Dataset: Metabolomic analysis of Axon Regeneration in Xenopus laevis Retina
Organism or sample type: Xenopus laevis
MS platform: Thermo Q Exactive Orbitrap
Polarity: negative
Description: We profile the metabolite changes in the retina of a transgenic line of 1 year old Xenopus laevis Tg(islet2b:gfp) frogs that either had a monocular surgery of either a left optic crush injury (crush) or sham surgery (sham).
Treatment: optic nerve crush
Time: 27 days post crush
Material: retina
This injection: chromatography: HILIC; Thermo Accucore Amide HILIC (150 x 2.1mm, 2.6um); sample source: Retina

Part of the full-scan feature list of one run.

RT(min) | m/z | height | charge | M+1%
0.48 | 193.8149 | 3.7e4 | - | -
0.48 | 214.1346 | 3.7e4 | 1 | 10
0.48 | 146.9377 | 3.6e4 | - | -
0.48 | 148.0064 | 3.5e4 | - | -
0.48 | 135.9700 | 3.3e4 | - | -
0.48 | 186.1030 | 3.1e4 | 1 | 11
0.48 | 189.9309 | 3.0e4 | - | -
0.48 | 200.1188 | 2.9e4 | 1 | 10
0.48 | 381.1602 | 2.9e4 | 1 | 15
0.48 | 182.8960 | 2.7e4 | - | -
0.48 | 163.8387 | 2.7e4 | - | -
0.48 | 257.8192 | 2.7e4 | - | -
0.48 | 316.9480 | 2.7e4 | - | -
0.48 | 129.9747 | 2.6e4 | - | -
0.48 | 190.9999 | 2.6e4 | - | -
0.48 | 191.8545 | 2.5e4 | - | -
0.48 | 178.8148 | 2.3e4 | - | -
0.48 | 176.8166 | 2.0e4 | - | -
0.48 | 255.8221 | 2.0e4 | - | -
0.48 | 102.9556 | 1.9e4 | - | -
0.48 | 386.0747 | 1.9e4 | - | -
0.48 | 256.0495 | 1.9e4 | - | -
0.48 | 178.8797 | 1.8e4 | - | -
0.48 | 126.8799 | 1.8e4 | - | -
0.48 | 264.9345 | 1.6e4 | - | -
0.48 | 173.0843 | 1.6e4 | 1 | 10
0.48 | 138.0046 | 1.5e4 | - | -
0.48 | 105.9592 | 1.5e4 | - | -
0.48 | 258.9159 | 1.5e4 | - | -
0.48 | 309.9584 | 1.4e4 | - | -
0.48 | 384.9356 | 1.4e4 | - | -
0.48 | 224.8032 | 1.4e4 | - | -
0.48 | 179.9020 | 1.3e4 | - | -
0.48 | 235.9259 | 1.3e4 | - | -
0.48 | 185.8650 | 1.3e4 | - | -
0.48 | 192.9282 | 1.3e4 | - | -
0.48 | 206.0124 | 1.3e4 | - | -
0.48 | 298.9431 | 1.3e4 | - | -
0.48 | 146.9650 | 1.3e4 | - | -
0.48 | 248.8870 | 1.1e4 | - | -
0.48 | 188.9325 | 1.1e4 | - | -
0.48 | 128.8770 | 1.1e4 | - | -
0.48 | 326.8300 | 1.1e4 | - | -
0.48 | 250.1116 | 1.1e4 | - | -
0.48 | 108.9344 | 1.0e4 | - | -
0.48 | 311.1687 | 9.9e3 | - | -
0.48 | 169.8732 | 9.8e3 | - | -
0.48 | 231.9314 | 9.8e3 | - | -
0.48 | 325.1844 | 9.2e3 | - | -
0.48 | 391.1891 | 8.9e3 | - | -
0.48 | 238.8580 | 8.7e3 | - | -
0.48 | 222.0800 | 8.6e3 | - | -
0.48 | 171.8702 | 8.5e3 | - | -
0.48 | 159.8778 | 8.4e3 | - | -
0.48 | 104.9527 | 8.3e3 | - | -
0.48 | 181.8992 | 8.1e3 | - | -
0.48 | 240.8552 | 8.0e3 | - | -
0.48 | 159.8443 | 8.0e3 | - | -
0.48 | 174.8642 | 7.9e3 | - | -
0.48 | 119.9458 | 7.9e3 | - | -
0.48 | 118.0035 | 7.9e3 | - | -
0.48 | 228.9939 | 7.3e3 | - | -
0.48 | 259.8163 | 7.2e3 | - | -
0.48 | 336.0779 | 7.1e3 | - | -
0.48 | 300.0966 | 7.1e3 | - | -
0.48 | 114.9887 | 6.8e3 | - | -
0.48 | 232.1089 | 6.8e3 | - | -
0.48 | 236.0959 | 6.8e3 | - | -
0.48 | 220.8139 | 6.6e3 | - | -
0.48 | 190.0035 | 6.4e3 | - | -
0.48 | 183.8477 | 6.4e3 | - | -
0.48 | 277.1307 | 6.3e3 | - | -
0.48 | 306.7725 | 6.1e3 | - | -
0.48 | 203.7986 | 6.1e3 | - | -
0.48 | 141.8671 | 5.8e3 | - | -
0.48 | 328.1280 | 5.7e3 | - | -
0.48 | 84.9499 | 5.6e3 | - | -
0.48 | 216.8766 | 5.6e3 | - | -
0.48 | 306.9667 | 5.5e3 | - | -
0.48 | 182.8993 | 5.5e3 | - | -
0.48 | 154.9227 | 5.4e3 | - | -
0.48 | 314.1123 | 5.3e3 | - | -
0.48 | 246.1247 | 5.3e3 | - | -
0.48 | 345.1835 | 5.2e3 | - | -
0.48 | 326.9036 | 5.1e3 | - | -
0.48 | 789.3525 | 5.1e3 | - | -
0.48 | 264.1355 | 4.9e3 | - | -
0.48 | 218.8168 | 4.7e3 | - | -
0.48 | 226.8011 | 4.6e3 | - | -
0.48 | 116.9274 | 4.6e3 | - | -
0.48 | 231.0708 | 4.5e3 | - | -
0.48 | 321.1028 | 4.3e3 | - | -
0.48 | 263.1151 | 4.1e3 | - | -
0.48 | 110.9326 | 3.9e3 | - | -
0.48 | 182.9879 | 3.9e3 | - | -
0.48 | 376.8126 | 3.8e3 | - | -
0.48 | 144.9225 | 3.8e3 | - | -
0.48 | 121.0032 | 3.7e3 | - | -
0.48 | 222.8111 | 3.5e3 | - | -
0.48 | 115.0025 | 3.5e3 | - | -
0.48 | 441.6813 | 3.1e3 | - | -
0.48 | 298.7406 | 3.0e3 | - | -
0.48 | 161.8490 | 2.8e3 | - | -
0.48 | 157.8622 | 2.8e3 | - | -
0.48 | 130.8740 | 2.4e3 | - | -
0.50 | 196.9464 | 1.5e4 | - | -
0.50 | 82.9528 | 1.5e4 | - | -
0.50 | 332.9221 | 7.4e3 | - | -
0.50 | 238.9315 | 7.0e3 | - | -
0.50 | 92.9268 | 6.0e3 | - | -
0.50 | 308.7695 | 5.9e3 | - | -
0.50 | 258.0466 | 5.0e3 | - | -
0.50 | 520.9105 | 3.7e3 | - | -
0.50 | 265.8510 | 3.1e3 | - | -
0.50 | 333.9383 | 2.9e3 | - | -
0.50 | 145.9487 | 2.8e3 | - | -
0.50 | 87.7043 | 2.6e3 | - | -
0.50 | 317.8014 | 2.5e3 | - | -
0.50 | 124.9539 | 2.4e3 | - | -
0.53 | 118.0134 | 6.9e3 | - | -
0.53 | 132.8706 | 5.4e3 | - | -
0.53 | 90.9791 | 4.1e3 | - | -
0.53 | 90.9934 | 4.0e3 | - | -
0.53 | 328.8277 | 3.6e3 | - | -
0.53 | 94.9238 | 2.5e3 | - | -
0.57 | 177.8648 | 2.1e4 | - | -
0.57 | 230.7661 | 1.2e4 | - | -
0.57 | 335.8621 | 7.6e3 | - | -
0.57 | 253.7726 | 4.8e3 | - | -
0.57 | 338.8593 | 3.7e3 | - | -
0.57 | 136.8646 | 3.3e3 | - | -
0.57 | 199.8863 | 3.0e3 | - | -
0.57 | 182.8098 | 3.0e3 | - | -
0.59 | 189.9309 | 2.9e4 | - | -
0.60 | 146.9377 | 3.1e4 | - | -
0.60 | 123.9009 | 2.1e4 | - | -
0.60 | 135.9700 | 1.5e4 | - | -
0.60 | 132.8641 | 1.3e4 | - | -
0.60 | 161.8749 | 3.5e3 | - | -
0.62 | 180.8989 | 5.2e4 | - | -
0.62 | 128.9585 | 2.0e4 | - | -
0.62 | 107.9926 | 1.5e4 | - | -
0.64 | 82.9706 | 3.9e4 | - | -
0.64 | 229.7908 | 3.3e3 | - | -
0.66 | 104.9526 | 2.9e3 | - | -
0.73 | 187.8603 | 5.4e4 | - | -
0.73 | 164.0039 | 1.5e4 | - | -
0.74 | 82.9706 | 4.2e4 | - | -
0.74 | 177.8647 | 1.6e4 | - | -
0.74 | 112.9864 | 5.4e3 | - | -
0.78 | 180.8989 | 4.1e4 | - | -
0.78 | 146.9376 | 2.2e4 | - | -
0.78 | 136.9087 | 1.1e4 | - | -
0.78 | 105.9592 | 8.4e3 | - | -
0.78 | 326.8300 | 8.3e3 | - | -
0.78 | 310.7333 | 7.4e3 | - | -
0.78 | 172.0829 | 3.1e3 | - | -
0.78 | 196.8521 | 2.4e3 | - | -
0.81 | 82.9528 | 6.9e3 | - | -
0.83 | 144.9908 | 1.6e4 | - | -
0.85 | 189.9308 | 2.2e4 | - | -
0.85 | 129.9747 | 1.3e4 | - | -
0.85 | 257.8191 | 1.2e4 | - | -
0.85 | 136.9088 | 1.1e4 | - | -
0.85 | 224.8031 | 9.2e3 | - | -
0.85 | 186.0013 | 9.0e3 | - | -
0.85 | 238.9315 | 3.8e3 | - | -
0.85 | 203.8439 | 3.4e3 | - | -
0.85 | 339.2330 | 2.8e3 | - | -
0.87 | 139.0009 | 3.9e4 | - | -
0.87 | 180.9723 | 3.7e4 | - | -
0.87 | 158.8458 | 2.8e4 | - | -
0.87 | 159.8685 | 2.6e4 | - | -
0.87 | 123.9009 | 2.6e4 | - | -
0.87 | 146.9376 | 2.5e4 | - | -
0.87 | 105.9592 | 1.0e4 | - | -
0.87 | 256.0495 | 9.1e3 | - | -
0.87 | 191.8545 | 8.7e3 | - | -
0.87 | 185.8650 | 7.3e3 | - | -
0.87 | 214.8796 | 7.1e3 | - | -
0.87 | 326.8301 | 6.9e3 | - | -
0.87 | 316.8012 | 5.2e3 | - | -
0.87 | 234.7613 | 4.6e3 | - | -
0.87 | 236.0958 | 4.5e3 | - | -
0.88 | 255.8221 | 1.1e4 | - | -
0.88 | 174.0938 | 6.4e3 | - | -
0.88 | 218.8167 | 5.1e3 | - | -
0.88 | 118.0135 | 4.9e3 | - | -
0.88 | 332.9221 | 4.9e3 | - | -
0.88 | 253.7726 | 3.3e3 | - | -
0.88 | 339.2001 | 2.4e3 | - | -
0.97 | 180.9724 | 3.9e4 | - | -
0.97 | 139.0009 | 2.8e4 | - | -
0.97 | 248.9604 | 2.7e4 | - | -
0.97 | 146.9376 | 2.5e4 | - | -
0.97 | 128.9585 | 2.2e4 | - | -
0.97 | 144.9908 | 1.9e4 | - | -
0.97 | 107.9926 | 1.8e4 | - | -
0.97 | 182.8960 | 1.8e4 | - | -
0.97 | 93.0067 | 1.4e4 | - | -
